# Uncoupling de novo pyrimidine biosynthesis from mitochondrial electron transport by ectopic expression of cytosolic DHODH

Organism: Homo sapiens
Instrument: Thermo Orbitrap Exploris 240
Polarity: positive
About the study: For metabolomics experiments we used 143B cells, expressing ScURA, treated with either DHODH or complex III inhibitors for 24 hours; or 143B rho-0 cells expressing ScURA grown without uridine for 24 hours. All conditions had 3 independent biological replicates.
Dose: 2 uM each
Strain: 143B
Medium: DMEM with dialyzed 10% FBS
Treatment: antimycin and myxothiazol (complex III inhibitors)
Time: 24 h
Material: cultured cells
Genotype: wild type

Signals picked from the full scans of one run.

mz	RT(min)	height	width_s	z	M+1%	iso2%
350.290	7.91	1.4e5	16	-	-	-
535.121	7.91	1.2e5	15	-	-	-
421.111	7.92	5.9e5	8	-	-	-
423.075	7.92	2.0e5	6	-	-	-
353.029	7.92	1.5e5	6	-	-	-
427.151	7.92	8.9e4	4	-	-	-
149.058	7.94	3.7e5	14	-	-	-
98.984	7.94	3.7e5	4	-	-	-
351.033	7.94	2.8e5	8	-	-	-
304.187	7.94	2.2e5	11	-	-	-
88.039	7.95	5.6e5	9	-	-	-
829.843	7.95	4.8e5	6	-	-	-
226.925	7.95	4.5e5	20	-	-	-
245.007	7.95	3.3e5	7	-	-	-
222.029	7.95	2.9e5	20	-	-	-
331.127	7.95	2.7e5	7	-	-	-
534.100	7.95	2.5e5	8	-	-	-
88.076	7.95	1.9e5	15	-	-	-
130.159	7.95	1.7e5	12	-	-	-
125.000	7.97	7.8e5	15	-	-	-
353.109	7.97	5.2e5	11	-	-	-
860.901	7.97	4.0e5	9	-	-	-
696.206	7.97	2.7e5	15	-	-	-
759.081	7.97	2.4e5	13	-	-	-
737.047	7.97	2.3e5	8	-	-	-
247.002	7.97	1.3e5	8	-	-	-
227.201	7.97	1.2e5	38	-	-	-
169.086	7.97	1.2e5	7	-	-	-
60.044	7.98	5.2e5	11	-	-	-
91.785	7.98	4.6e5	6	-	-	-
570.113	7.98	2.5e5	6	-	-	-
254.160	7.98	1.6e5	20	-	-	-
429.103	7.98	1.6e5	11	-	-	-
294.580	7.98	1.2e5	7	-	-	-
238.129	8.00	2.4e5	20	-	-	-
367.113	8.00	1.8e5	7	-	-	-
387.046	8.00	1.7e5	11	-	-	-
146.081	8.00	1.5e5	13	-	-	-
153.271	8.00	8.3e4	7	-	-	-
195.123	8.02	8.4e5	462	-	-	-
86.096	8.02	7.4e5	12	-	-	-
171.149	8.02	6.4e5	459	-	-	-
377.151	8.02	5.4e5	14	-	-	-
776.878	8.02	5.1e5	5	-	-	-
397.157	8.02	2.4e5	16	-	-	-
63.092	8.02	1.9e5	8	-	-	-
262.046	8.02	1.6e5	8	-	-	-
368.137	8.03	9.3e5	10	-	-	-
98.984	8.03	5.6e5	8	-	-	-
396.165	8.03	5.6e5	16	-	-	-
561.197	8.03	4.5e5	6	-	-	-
395.099	8.03	4.1e5	7	2	73	-
226.927	8.03	3.5e5	11	-	-	-
208.170	8.03	2.8e5	52	-	-	-
339.108	8.03	2.8e5	11	-	-	-
893.522	8.03	2.4e5	14	-	-	-
736.714	8.03	2.3e5	10	-	-	-
390.103	8.03	1.8e5	6	-	-	-
405.095	8.03	1.6e5	7	-	-	-
350.290	8.03	1.5e5	12	-	-	-
71.073	8.03	1.1e5	11	-	-	-
80.974	8.03	1.1e5	6	-	-	-
480.655	8.05	3.6e5	7	-	-	-
592.162	8.05	3.1e5	6	-	-	-
291.253	8.05	1.8e5	26	-	-	-
367.124	8.06	1.1e6	8	-	-	-
367.127	8.06	1.0e6	10	-	-	-
184.083	8.06	9.8e5	14	-	-	-
386.113	8.06	3.9e5	7	-	-	-
572.188	8.06	3.8e5	7	-	-	-
61.134	8.06	1.8e5	7	-	-	-
477.646	8.06	1.4e5	6	-	-	-
344.228	8.06	1.1e5	39	-	-	-
578.228	8.08	1.0e6	8	1	21	-
297.588	8.08	4.0e5	9	-	-	-
860.978	8.08	3.6e5	11	-	-	-
641.739	8.08	2.7e5	6	-	-	-
652.730	8.08	2.4e5	6	-	-	-
254.160	8.08	1.6e5	371	-	-	-
297.243	8.08	1.2e5	11	-	-	-
309.089	8.08	1.1e5	5	-	-	-
308.280	8.09	2.3e5	373	-	-	-
166.107	8.09	1.6e5	376	-	-	-
799.694	8.09	1.5e5	7	-	-	-
449.088	8.09	1.4e5	8	-	-	-
114.091	8.09	1.3e5	34	-	-	-
861.132	8.11	3.7e5	14	-	-	-
224.164	8.11	3.7e5	75	-	-	-
777.650	8.11	2.5e5	14	-	-	-
172.116	8.11	1.9e5	19	-	-	-
861.210	8.11	1.5e5	9	-	-	-
470.144	8.11	1.1e5	7	-	-	-
380.301	8.11	8.3e4	31	-	-	-
582.211	8.12	3.7e5	7	-	-	-
840.699	8.12	1.5e5	8	-	-	-
381.151	8.14	8.8e5	7	-	-	-
428.179	8.14	4.5e5	18	1	17	-
246.156	8.14	1.9e5	10	-	-	-
870.038	8.14	1.4e5	12	-	-	-
399.129	8.14	1.1e5	15	-	-	-
199.144	8.14	8.8e4	4	-	-	-
548.172	8.16	3.0e5	7	-	-	-
373.181	8.16	1.7e5	7	-	-	-
248.161	8.16	1.3e5	13	-	-	-
416.113	8.16	9.7e4	13	-	-	-
141.066	8.16	9.4e4	8	-	-	-
113.071	8.17	8.8e5	9	-	-	-
351.199	8.17	7.6e5	7	1	13	-
115.087	8.17	5.8e5	9	-	-	-
162.076	8.17	4.0e5	9	-	-	-
214.059	8.17	2.5e5	6	-	-	-
70.065	8.17	2.2e5	11	-	-	-
158.092	8.17	1.6e5	10	-	-	-
507.112	8.17	1.4e5	7	-	-	-
358.164	8.17	1.2e5	14	-	-	-
299.258	8.17	1.2e5	372	-	-	-
371.316	8.17	1.0e5	4	-	-	-
840.280	8.17	1.0e5	7	-	-	-
130.097	8.17	8.6e4	7	-	-	-
172.133	8.17	7.2e4	13	-	-	-
177.100	8.19	5.1e5	9	-	-	-
387.191	8.19	4.2e5	10	-	-	-
777.496	8.19	3.8e5	16	-	-	-
184.085	8.19	1.8e5	8	-	-	-
345.106	8.19	1.8e5	9	-	-	-
160.073	8.19	1.4e5	10	-	-	-
133.097	8.19	1.3e5	10	-	-	-
835.865	8.19	1.2e5	6	-	-	-
298.186	8.19	9.7e4	369	-	-	-
283.122	8.19	9.1e4	34	-	-	-
112.087	8.19	8.7e4	28	-	-	-
306.076	8.19	6.8e4	23	-	-	-
791.155	8.20	3.6e5	13	1	31	-
114.055	8.20	2.7e5	12	-	-	-
813.137	8.20	2.5e5	9	-	-	-
783.185	8.20	2.0e5	9	-	-	-
240.144	8.20	1.7e5	17	-	-	-
269.211	8.20	1.4e5	300	-	-	-
540.201	8.20	1.3e5	7	-	-	-
245.113	8.22	1.1e6	11	1	12	-
518.219	8.22	4.1e5	9	1	22	-
485.130	8.22	2.7e5	13	-	-	-
721.817	8.22	1.6e5	5	-	-	-
893.601	8.22	1.5e5	6	-	-	-
146.081	8.22	1.2e5	29	-	-	-
834.293	8.22	1.1e5	10	-	-	-
456.201	8.22	6.8e4	5	-	-	-
186.078	8.23	5.8e5	9	-	-	-
250.094	8.23	3.7e5	14	-	-	-
843.450	8.23	2.3e5	6	-	-	-
185.079	8.23	2.1e5	7	-	-	-
324.046	8.23	2.0e5	8	-	-	-
840.449	8.23	1.3e5	12	-	-	-
336.140	8.23	1.3e5	9	-	-	-
285.119	8.23	1.0e5	18	-	-	-
399.162	8.23	8.6e4	7	-	-	-
298.097	8.25	3.6e5	15	-	-	-
755.142	8.25	2.9e5	12	-	-	-
348.071	8.25	1.1e5	10	-	-	-
713.132	8.25	9.9e4	6	-	-	-
249.108	8.25	8.7e4	7	-	-	-
354.123	8.25	8.6e4	5	-	-	-
759.165	8.25	8.1e4	6	-	-	-
777.573	8.26	3.1e5	18	-	-	-
893.755	8.26	1.7e5	17	-	-	-
843.284	8.26	1.2e5	6	-	-	-
869.752	8.26	1.2e5	5	-	-	-
829.558	8.26	1.1e5	8	-	-	-
188.997	8.26	1.0e5	16	-	-	-
359.007	8.28	3.0e5	10	-	-	-
842.453	8.28	2.3e5	8	-	-	-
327.008	8.28	1.6e5	48	-	-	-
721.602	8.28	1.4e5	13	-	-	-
799.695	8.28	1.3e5	6	-	-	-
196.080	8.28	1.0e5	28	-	-	-
99.055	8.28	7.5e4	143	-	-	-
209.138	8.28	7.3e4	13	-	-	-
237.196	8.28	7.2e4	17	-	-	-
230.991	8.30	3.9e5	15	-	-	-
187.001	8.30	2.2e5	15	-	-	-
232.987	8.30	1.4e5	14	-	-	-
220.133	8.30	1.1e5	38	-	-	-
149.081	8.30	1.1e5	28	-	-	-
774.653	8.30	9.6e4	6	-	-	-
306.264	8.30	9.5e4	368	-	-	-
519.179	8.30	8.9e4	20	-	-	-
323.002	8.30	7.8e4	7	-	-	-
355.012	8.31	6.8e5	10	-	-	-
741.127	8.31	2.4e5	15	-	-	-
721.745	8.31	1.9e5	10	-	-	-
840.616	8.31	1.4e5	11	-	-	-
893.523	8.31	1.2e5	21	-	-	-
116.034	8.31	1.0e5	16	-	-	-
340.028	8.31	8.5e4	7	-	-	-
357.009	8.33	3.4e5	12	-	-	-
840.533	8.33	1.2e5	7	-	-	-
721.530	8.33	1.2e5	7	-	-	-
489.115	8.33	1.2e5	7	-	-	-
114.091	8.33	1.1e5	362	-	-	-
310.113	8.33	1.0e5	9	-	-	-
228.028	8.33	8.3e4	13	-	-	-
299.121	8.33	7.4e4	7	-	-	-
209.154	8.33	6.1e4	7	-	-	-
490.177	8.34	1.1e6	14	1	24	-
842.286	8.34	6.2e5	23	-	-	-
489.193	8.34	4.0e5	15	1	22	-
306.181	8.34	1.4e5	31	-	-	-
576.194	8.34	1.0e5	14	-	-	-
532.081	8.34	7.1e4	10	-	-	-
241.180	8.34	6.4e4	5	-	-	-
195.138	8.34	6.2e4	7	-	-	-
315.080	8.36	7.7e5	10	1	13	-
707.222	8.36	5.3e5	11	1	34	-
837.031	8.36	1.8e5	8	-	-	-
776.801	8.36	1.6e5	7	-	-	-
225.196	8.36	1.1e5	27	-	-	-
345.128	8.36	8.2e4	10	-	-	-
156.981	8.36	7.7e4	18	-	-	-
362.155	8.36	5.9e4	11	-	-	-
381.080	8.37	3.6e5	12	-	-	-
418.156	8.37	9.1e4	14	-	-	-
650.208	8.37	8.9e4	15	-	-	-
771.569	8.37	6.9e4	12	-	-	-
448.166	8.39	3.3e5	16	-	-	-
234.077	8.39	2.9e5	27	-	-	-
329.005	8.39	1.6e5	50	-	-	-
97.991	8.39	1.2e5	26	-	-	-
195.003	8.39	7.6e4	4	-	-	-
823.886	8.39	7.5e4	9	-	-	-
93.560	8.39	7.1e4	26	-	-	-
73.028	8.39	6.6e4	9	-	-	-
777.341	8.40	1.1e6	25	-	-	-
190.107	8.40	9.1e5	34	-	-	-
777.418	8.40	5.7e5	30	-	-	-
446.187	8.40	4.8e5	14	1	17	-
90.091	8.40	3.6e5	16	-	-	-
173.021	8.40	3.0e5	10	-	-	-
145.050	8.40	2.5e5	16	-	-	-
838.115	8.40	1.8e5	6	-	-	-
127.039	8.40	1.3e5	14	-	-	-
214.099	8.40	1.3e5	21	-	-	-
860.903	8.40	1.2e5	7	-	-	-
212.088	8.40	1.2e5	19	-	-	-
224.113	8.40	9.0e4	370	-	-	-
97.029	8.40	8.6e4	17	-	-	-
158.986	8.40	6.7e4	8	-	-	-
780.103	8.40	6.6e4	6	-	-	-
276.119	8.42	1.0e6	12	1	11	-
388.182	8.42	9.2e5	16	1	16	-
231.098	8.42	6.5e5	11	1	9	-
462.182	8.42	1.3e5	9	-	-	-
339.264	8.42	1.1e5	26	-	-	-
115.964	8.42	8.1e4	9	-	-	-
193.134	8.42	7.9e4	36	-	-	-
713.132	8.42	6.8e4	8	-	-	-
74.096	8.43	9.9e5	57	-	-	-
163.060	8.43	5.7e5	17	-	-	-
67.566	8.43	5.5e5	7	-	-	-
241.031	8.43	2.4e5	18	-	-	-
241.155	8.43	2.4e5	67	-	-	-
156.991	8.43	1.4e5	30	-	-	-
85.028	8.43	1.3e5	20	-	-	-
212.090	8.43	1.2e5	7	-	-	-
93.532	8.43	9.4e4	30	-	-	-
632.076	8.43	8.8e4	20	-	-	-
426.992	8.43	6.8e4	20	-	-	-
302.064	8.45	3.5e5	12	-	-	-
652.053	8.45	1.9e5	22	-	-	-
100.039	8.45	1.2e5	47	-	-	-
213.095	8.45	1.0e5	12	-	-	-
840.784	8.45	8.4e4	12	-	-	-
836.864	8.45	7.7e4	12	-	-	-
139.018	8.45	6.8e4	24	-	-	-
861.131	8.47	1.8e5	5	-	-	-
843.783	8.47	1.2e5	11	-	-	-
342.140	8.47	1.1e5	17	-	-	-
93.550	8.47	9.6e4	28	-	-	-
191.111	8.47	9.0e4	31	-	-	-
836.948	8.47	8.2e4	7	2	67	-
711.153	8.47	6.2e4	8	-	-	-
103.087	8.47	6.2e4	16	-	-	-
282.118	8.47	5.9e4	6	-	-	-
316.285	8.47	5.8e4	11	-	-	-
776.956	8.48	8.5e5	20	-	-	-
284.053	8.48	5.1e5	12	1	10	-
212.089	8.48	1.3e5	8	-	-	-
546.203	8.48	1.0e5	12	-	-	-
776.031	8.48	9.7e4	15	-	-	-
210.134	8.48	8.7e4	369	-	-	-
228.196	8.48	7.4e4	31	-	-	-
213.149	8.48	6.6e4	361	-	-	-
117.066	8.48	6.4e4	27	-	-	-
70.065	8.48	5.8e4	9	-	-	-
67.566	8.50	6.6e5	7	-	-	-
105.074	8.50	1.3e5	31	-	-	-
67.677	8.50	1.2e5	12	-	-	-
840.367	8.50	1.2e5	13	-	-	-
838.282	8.50	9.9e4	16	-	-	-
69.457	8.50	8.9e4	11	-	-	-
172.097	8.50	6.9e4	26	-	-	-
70.008	8.50	6.3e4	13	-	-	-
239.139	8.51	1.0e6	37	1	15	-
422.036	8.51	6.5e5	12	1	11	-
405.010	8.51	5.2e5	14	-	-	-
841.451	8.51	3.4e5	23	-	-	-
284.197	8.51	2.1e5	23	-	-	-
415.175	8.51	1.3e5	8	-	-	-
213.095	8.51	1.3e5	7	-	-	-
834.368	8.51	9.9e4	6	-	-	-
572.068	8.51	9.1e4	10	-	-	-
407.166	8.51	8.9e4	4	-	-	-
843.203	8.51	8.9e4	12	-	-	-
653.147	8.51	8.4e4	14	-	-	-
843.615	8.51	8.3e4	6	-	-	-
93.523	8.51	7.7e4	30	-	-	-
96.044	8.51	7.5e4	11	-	-	-
93.513	8.51	6.4e4	23	-	-	-
777.264	8.53	9.7e5	27	-	-	-
841.535	8.53	9.2e5	33	3	245	-
187.071	8.53	1.6e5	9	-	-	-
122.071	8.53	1.3e5	16	-	-	-
777.649	8.53	1.1e5	16	-	-	-
869.895	8.53	9.4e4	10	-	-	-
282.155	8.53	8.1e4	22	-	-	-
144.048	8.53	6.8e4	12	-	-	-
215.094	8.53	6.1e4	14	-	-	-
892.375	8.53	6.0e4	5	-	-	-
615.155	8.54	4.4e5	12	1	26	-
212.043	8.54	3.0e5	9	-	-	-
721.674	8.54	1.1e5	31	-	-	-
93.541	8.54	9.9e4	29	-	-	-
279.686	8.54	9.8e4	23	-	-	-
840.618	8.54	9.4e4	10	-	-	-
212.090	8.54	8.7e4	7	-	-	-
262.151	8.54	8.1e4	12	-	-	-
383.218	8.54	6.8e4	8	-	-	-
313.176	8.54	6.6e4	18	-	-	-
138.055	8.56	5.2e5	13	1	10	-
168.066	8.56	4.2e5	13	1	11	-
260.053	8.56	3.0e5	11	-	-	-
144.066	8.56	2.6e5	12	-	-	-
191.066	8.56	1.1e5	8	-	-	-
843.699	8.56	1.0e5	9	-	-	-
843.120	8.56	1.0e5	12	-	-	-
126.055	8.56	9.2e4	14	-	-	-
839.450	8.56	7.1e4	15	-	-	-
187.079	8.57	2.9e5	13	-	-	-
324.059	8.57	1.9e5	11	-	-	-
850.117	8.57	1.5e5	7	-	-	-
728.049	8.57	1.2e5	7	-	-	-
646.046	8.57	8.6e4	12	-	-	-
839.281	8.57	7.9e4	9	-	-	-
838.198	8.57	7.6e4	16	3	95	-
292.103	8.57	5.8e4	9	-	-	-
262.103	8.59	2.0e5	16	-	-	-
299.121	8.59	1.5e5	8	-	-	-
171.005	8.59	1.0e5	8	-	-	-
192.987	8.59	1.0e5	7	-	-	-
371.316	8.59	7.1e4	34	-	-	-
255.196	8.59	6.9e4	55	-	-	-
488.882	8.59	6.7e4	5	-	-	-
139.018	8.59	5.9e4	10	-	-	-
450.019	8.61	1.6e5	9	-	-	-
777.726	8.61	9.2e4	20	-	-	-
774.588	8.61	7.2e4	16	-	-	-
259.129	8.61	6.3e4	5	-	-	-
850.033	8.62	2.3e5	9	-	-	-
358.876	8.62	1.2e5	14	-	-	-
390.905	8.62	8.5e4	5	-	-	-
840.534	8.62	8.0e4	19	-	-	-
235.093	8.64	1.7e5	11	-	-	-
849.866	8.64	1.3e5	20	-	-	-
460.825	8.64	1.3e5	14	-	-	-
850.284	8.64	9.3e4	5	-	-	-
274.092	8.64	6.4e4	13	-	-	-
838.451	8.64	6.4e4	6	-	-	-
142.948	8.65	9.4e4	14	-	-	-
654.771	8.65	7.4e4	13	-	-	-
240.925	8.65	6.5e4	10	-	-	-
438.843	8.67	8.9e5	18	1	5	-
849.949	8.67	1.7e5	18	-	-	-
514.838	8.67	1.7e5	17	-	-	-
842.537	8.67	9.4e4	7	-	-	-
204.134	8.67	9.2e4	9	-	-	-
531.864	8.67	8.8e4	12	-	-	-
353.921	8.68	1.3e5	36	-	-	-
849.782	8.68	1.3e5	17	-	-	-
454.817	8.68	6.2e4	16	-	-	-
573.820	8.70	1.2e5	25	-	-	-
232.140	8.70	7.6e4	11	-	-	-
578.776	8.70	5.8e4	16	-	-	-
142.026	8.72	2.1e5	9	-	-	-
221.077	8.72	1.2e5	11	-	-	-
476.827	8.72	7.3e4	17	-	-	-
721.746	8.72	6.8e4	12	-	-	-
459.903	8.72	6.7e4	8	-	-	-
433.887	8.73	7.3e5	31	-	-	-
336.894	8.75	6.9e5	36	1	6	-
850.200	8.75	1.3e5	17	-	-	-
636.760	8.75	6.8e4	23	-	-	-
